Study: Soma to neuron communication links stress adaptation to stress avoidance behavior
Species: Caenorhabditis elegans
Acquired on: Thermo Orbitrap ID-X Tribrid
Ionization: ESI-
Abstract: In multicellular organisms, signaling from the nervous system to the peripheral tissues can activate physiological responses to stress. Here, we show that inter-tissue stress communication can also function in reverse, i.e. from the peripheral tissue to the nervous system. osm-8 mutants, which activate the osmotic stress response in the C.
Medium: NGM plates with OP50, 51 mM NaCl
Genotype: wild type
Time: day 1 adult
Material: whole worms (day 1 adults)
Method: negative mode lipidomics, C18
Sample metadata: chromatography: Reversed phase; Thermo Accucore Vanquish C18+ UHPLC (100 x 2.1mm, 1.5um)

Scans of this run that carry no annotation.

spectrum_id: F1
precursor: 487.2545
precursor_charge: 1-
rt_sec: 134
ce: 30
MZ: [59.0134, 157.8443, 61.9882, 437.7373]
height: [1000, 898, 896, 835]

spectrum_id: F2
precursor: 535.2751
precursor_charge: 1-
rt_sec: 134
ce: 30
MZ: [280.2393, 59.0139, 219.2430, 178.1154, 136.0922, 508.6803]
height: [1000, 973, 865, 851, 816, 783]

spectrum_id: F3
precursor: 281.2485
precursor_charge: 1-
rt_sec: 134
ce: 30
MZ: [281.2486, 237.1861]
height: [1000, 5]

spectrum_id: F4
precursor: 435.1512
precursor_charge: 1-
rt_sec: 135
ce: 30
MZ: [435.1519, 59.0136, 419.1230, 276.7109, 155.0316]
height: [1000, 61, 54, 47, 46]

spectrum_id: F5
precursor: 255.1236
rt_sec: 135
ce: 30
MZ: [255.1210, 57.0343]
height: [1000, 790]

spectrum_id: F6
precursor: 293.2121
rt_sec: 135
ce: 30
MZ: [293.2140, 193.1597, 188.2171, 154.8110]
height: [1000, 392, 322, 312]

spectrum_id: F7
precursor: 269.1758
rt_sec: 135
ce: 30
MZ: [269.1783, 78.5978]
height: [1000, 592]

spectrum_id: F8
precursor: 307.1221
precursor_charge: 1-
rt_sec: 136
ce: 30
MZ: [291.0912, 223.0286, 292.0932, 92.0747]
height: [1000, 391, 54, 26]

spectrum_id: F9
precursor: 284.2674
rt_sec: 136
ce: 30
MZ: [284.2681, 59.0137, 148.0011, 76.0441]
height: [1000, 129, 80, 73]

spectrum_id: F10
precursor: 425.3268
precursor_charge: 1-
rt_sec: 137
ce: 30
MZ: [425.3242, 193.9844, 52.6261, 64.6429, 182.0693]
height: [1000, 386, 363, 351, 304]

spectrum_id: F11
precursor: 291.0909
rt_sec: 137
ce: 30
MZ: [291.0909, 59.0137, 63.7383, 151.6444, 113.7901, 66.9555]
height: [1000, 511, 285, 277, 271, 247]

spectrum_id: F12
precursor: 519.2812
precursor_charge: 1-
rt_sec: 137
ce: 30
MZ: [59.0138, 113.0613, 55.2051, 67.3218, 323.6693, 79.2582]
height: [1000, 549, 408, 400, 364, 348]

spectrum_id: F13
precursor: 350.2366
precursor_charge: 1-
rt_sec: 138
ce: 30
MZ: [350.2354, 61.9885, 90.1121, 253.2272, 99.9630]
height: [1000, 873, 372, 355, 333]

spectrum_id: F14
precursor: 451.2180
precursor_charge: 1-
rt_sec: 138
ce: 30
MZ: [254.2201, 61.9881, 59.0137, 441.8495]
height: [1000, 688, 675, 611]

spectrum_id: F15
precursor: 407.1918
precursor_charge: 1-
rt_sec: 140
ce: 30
MZ: [73.0302, 319.0524, 407.1893, 222.2378, 111.0450]
height: [1000, 880, 849, 805, 764]

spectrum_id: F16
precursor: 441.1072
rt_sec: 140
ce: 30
MZ: [425.0764, 59.0139, 357.0173, 61.9882, 396.2974, 121.0296, 293.0748]
height: [1000, 303, 227, 203, 185, 153, 153]

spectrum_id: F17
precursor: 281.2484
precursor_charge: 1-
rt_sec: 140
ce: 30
MZ: [281.2486, 281.1822, 281.3302, 281.3117]
height: [1000, 10, 7, 5]

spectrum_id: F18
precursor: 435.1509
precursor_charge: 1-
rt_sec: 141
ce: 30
MZ: [435.1524, 59.0138, 97.0658, 315.9927, 204.1094]
height: [1000, 613, 309, 307, 289]

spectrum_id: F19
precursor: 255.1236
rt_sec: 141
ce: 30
MZ: [173.0449, 255.1223]
height: [1000, 811]

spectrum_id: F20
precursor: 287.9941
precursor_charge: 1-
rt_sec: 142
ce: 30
MZ: [59.0138, 227.9738, 203.9732]
height: [1000, 156, 89]

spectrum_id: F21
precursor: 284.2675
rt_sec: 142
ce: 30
MZ: [284.2674, 59.0139, 231.1041, 147.1890]
height: [1000, 164, 101, 86]

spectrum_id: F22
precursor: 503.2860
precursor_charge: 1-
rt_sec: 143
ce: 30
MZ: [59.0136, 87.0087, 113.0612, 174.8398, 97.0664, 128.1363]
height: [1000, 869, 637, 542, 541, 506]

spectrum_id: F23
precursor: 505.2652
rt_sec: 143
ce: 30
MZ: [280.2376, 87.0091, 61.9881, 59.0138, 293.3614, 357.2556, 71.0342]
height: [1000, 609, 588, 582, 523, 514, 508]

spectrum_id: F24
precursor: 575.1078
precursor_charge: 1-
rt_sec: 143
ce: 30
MZ: [197.1786, 411.2395, 442.7274, 133.8672]
height: [1000, 936, 905, 887]

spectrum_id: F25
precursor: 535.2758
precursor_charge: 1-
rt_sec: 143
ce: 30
MZ: [398.9193, 113.0611, 528.5076, 145.0510, 151.1790]
height: [1000, 887, 854, 843, 819]

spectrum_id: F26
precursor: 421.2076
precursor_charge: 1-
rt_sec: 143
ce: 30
MZ: [59.0139, 97.0656, 61.9886, 109.9169, 266.2580]
height: [1000, 479, 407, 359, 345]

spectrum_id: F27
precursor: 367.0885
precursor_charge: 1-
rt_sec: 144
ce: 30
MZ: [367.0887, 59.0137, 202.9886, 268.7435, 338.1389, 75.0969]
height: [1000, 341, 281, 269, 267, 234]

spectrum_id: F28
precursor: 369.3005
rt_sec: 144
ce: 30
MZ: [59.0138, 64.1630, 107.1986, 72.0508, 55.3337, 195.6782, 184.3799]
height: [1000, 826, 667, 666, 631, 617, 585]

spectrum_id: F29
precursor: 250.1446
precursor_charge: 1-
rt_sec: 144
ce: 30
MZ: [250.1446, 50.8473, 64.5376]
height: [1000, 64, 62]

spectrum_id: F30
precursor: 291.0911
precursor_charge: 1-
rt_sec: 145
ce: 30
MZ: [59.0136, 291.0907, 67.1096, 147.4542, 115.9302]
height: [1000, 540, 427, 418, 417]

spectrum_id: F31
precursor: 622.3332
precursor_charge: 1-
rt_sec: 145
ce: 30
MZ: [141.0167, 215.6086, 396.6344, 151.4675]
height: [1000, 134, 115, 102]

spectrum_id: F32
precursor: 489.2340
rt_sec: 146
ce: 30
MZ: [87.0088, 283.1118, 80.9655, 59.0141, 479.9968, 233.8027]
height: [1000, 941, 920, 525, 521, 486]

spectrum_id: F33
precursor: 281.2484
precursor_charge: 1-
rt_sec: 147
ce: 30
MZ: [281.2484, 237.1863]
height: [1000, 5]

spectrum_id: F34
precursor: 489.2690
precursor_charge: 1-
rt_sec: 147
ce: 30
MZ: [59.0140, 489.2721, 283.1107, 143.0724, 97.0656, 181.0031]
height: [1000, 812, 638, 375, 374, 317]

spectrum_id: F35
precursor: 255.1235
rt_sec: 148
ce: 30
MZ: [87.0085]
height: [1000]

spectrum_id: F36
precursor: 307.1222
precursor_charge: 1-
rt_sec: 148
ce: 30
MZ: [291.0912, 223.0290, 92.0410]
height: [1000, 413, 98]

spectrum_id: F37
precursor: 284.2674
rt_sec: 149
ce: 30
MZ: [284.2672, 91.3550, 75.3482, 130.7005, 167.6529]
height: [1000, 108, 101, 99, 91]

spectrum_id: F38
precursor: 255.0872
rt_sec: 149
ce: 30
MZ: [61.9714]
height: [1000]

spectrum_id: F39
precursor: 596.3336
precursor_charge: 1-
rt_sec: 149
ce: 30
MZ: [596.3361, 537.5445, 292.5427, 83.8649]
height: [1000, 784, 710, 699]

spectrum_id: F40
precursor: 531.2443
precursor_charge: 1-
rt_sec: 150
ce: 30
MZ: [152.9957, 281.2487, 61.9882, 270.8983, 212.9317, 107.1176, 403.6983]
height: [1000, 656, 95, 62, 59, 57, 55]
